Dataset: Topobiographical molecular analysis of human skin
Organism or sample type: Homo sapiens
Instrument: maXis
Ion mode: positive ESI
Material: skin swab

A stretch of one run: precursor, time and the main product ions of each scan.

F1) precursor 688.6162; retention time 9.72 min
239.150 17
265.253 37
283.263 100
284.266 27
307.258 16
389.334 21
547.502 15
565.522 19
671.576 20
686.507 16

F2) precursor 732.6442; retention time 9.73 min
151.097 18
227.201 73
255.232 64
265.253 12
283.263 100
284.269 13
547.508 10
565.518 24
566.525 10
732.634 12

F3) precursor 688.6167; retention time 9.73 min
265.253 24
283.263 100
307.263 10
309.271 10
311.294 14
389.321 12
547.508 10
548.515 11
565.514 27
671.581 10

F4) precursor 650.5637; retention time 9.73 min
227.200 96
228.202 13
255.231 5
271.214 4
311.288 4
337.098 6
647.473 4
648.840 4
650.557 100

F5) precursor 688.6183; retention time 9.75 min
133.086 22
227.201 22
247.243 27
265.255 43
283.263 100
284.268 26
311.293 18
389.325 22
565.516 30
671.583 18

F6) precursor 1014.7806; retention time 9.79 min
133.087 9
227.201 51
228.203 17
255.232 42
283.263 100
284.266 13
416.310 7
998.748 13
1012.759 19
1014.768 98

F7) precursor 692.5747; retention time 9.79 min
158.964 7
195.123 8
227.200 87
228.204 23
255.233 86
256.235 27
309.277 9
311.290 9
689.464 10
692.569 100

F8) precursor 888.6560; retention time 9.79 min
133.085 13
309.278 70
310.282 19
311.292 100
313.299 13
397.328 10
595.473 10
611.498 10
884.845 12
888.646 90

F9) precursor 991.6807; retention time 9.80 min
311.288 5
515.961 6
523.376 5
649.488 5
710.980 6
943.463 6
961.582 5
986.650 6
988.670 11
991.669 100

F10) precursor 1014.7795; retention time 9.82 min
171.139 13
227.201 80
228.203 13
255.231 40
256.235 17
283.264 62
284.267 27
997.741 9
1012.752 10
1014.766 100

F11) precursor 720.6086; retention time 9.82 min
195.130 63
199.175 60
227.199 100
255.232 63
295.252 74
309.271 63
337.940 66
429.743 69
444.779 63
717.519 74

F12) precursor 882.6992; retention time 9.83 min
95.087 11
227.201 51
228.202 15
255.232 49
256.237 19
283.263 81
284.267 22
311.296 13
865.665 17
882.688 100

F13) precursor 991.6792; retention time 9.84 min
189.109 5
222.144 5
227.203 10
243.948 5
309.282 12
311.287 8
360.115 5
988.695 11
989.654 11
991.665 100

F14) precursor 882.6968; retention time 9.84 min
227.201 95
228.206 16
255.232 100
256.234 35
283.263 68
284.264 11
285.268 9
865.658 10
866.671 10
882.688 94

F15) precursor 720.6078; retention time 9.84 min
171.138 8
227.200 12
239.147 8
269.850 9
283.172 8
459.277 9
476.704 8
497.302 8
617.071 9
720.598 100

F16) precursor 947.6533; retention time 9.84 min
95.085 5
151.096 4
227.206 5
297.244 5
309.278 8
310.291 7
311.294 4
541.353 5
944.783 4
947.642 100

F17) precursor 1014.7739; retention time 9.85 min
143.106 12
227.202 99
228.205 15
255.233 56
256.232 20
283.262 62
284.266 26
997.754 11
1012.748 24
1014.760 100

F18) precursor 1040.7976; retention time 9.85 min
133.088 8
227.201 62
228.204 18
309.278 100
310.287 10
311.283 10
975.695 11
976.687 9
1023.760 15
1037.701 19

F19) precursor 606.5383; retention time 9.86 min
171.141 4
213.219 5
227.200 100
228.203 25
229.206 4
301.284 5
589.498 5
590.509 5
606.530 79

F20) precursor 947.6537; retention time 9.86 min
133.084 4
227.198 8
252.891 3
301.209 4
311.298 4
670.521 3
789.744 3
880.739 4
938.243 4
947.643 100

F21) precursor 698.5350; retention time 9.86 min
178.118 6
226.952 10
227.199 8
257.239 6
265.965 5
311.298 9
472.338 6
694.576 6
695.591 6
698.526 100

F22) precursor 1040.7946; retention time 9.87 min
133.996 8
227.202 95
228.204 14
309.279 100
310.280 21
975.688 11
1023.737 10
1024.767 13
1036.685 10
1040.784 93

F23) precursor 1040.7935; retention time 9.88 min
133.085 14
227.202 100
228.204 12
308.891 9
309.278 99
310.284 24
365.301 10
1024.742 15
1037.692 8
1040.780 84

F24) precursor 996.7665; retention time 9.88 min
227.201 88
228.202 27
255.233 18
283.268 31
309.278 81
931.675 17
992.674 25
993.667 29
994.677 43
996.753 100

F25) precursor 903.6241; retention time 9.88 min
123.120 8
266.263 8
437.887 8
447.900 12
590.148 8
634.867 9
659.385 8
899.657 9
900.669 10
903.615 100

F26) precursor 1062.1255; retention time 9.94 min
112.087 18
139.051 5
141.113 100
142.111 15
253.980 5
417.069 6
696.524 6
858.938 5
898.928 7
910.007 5
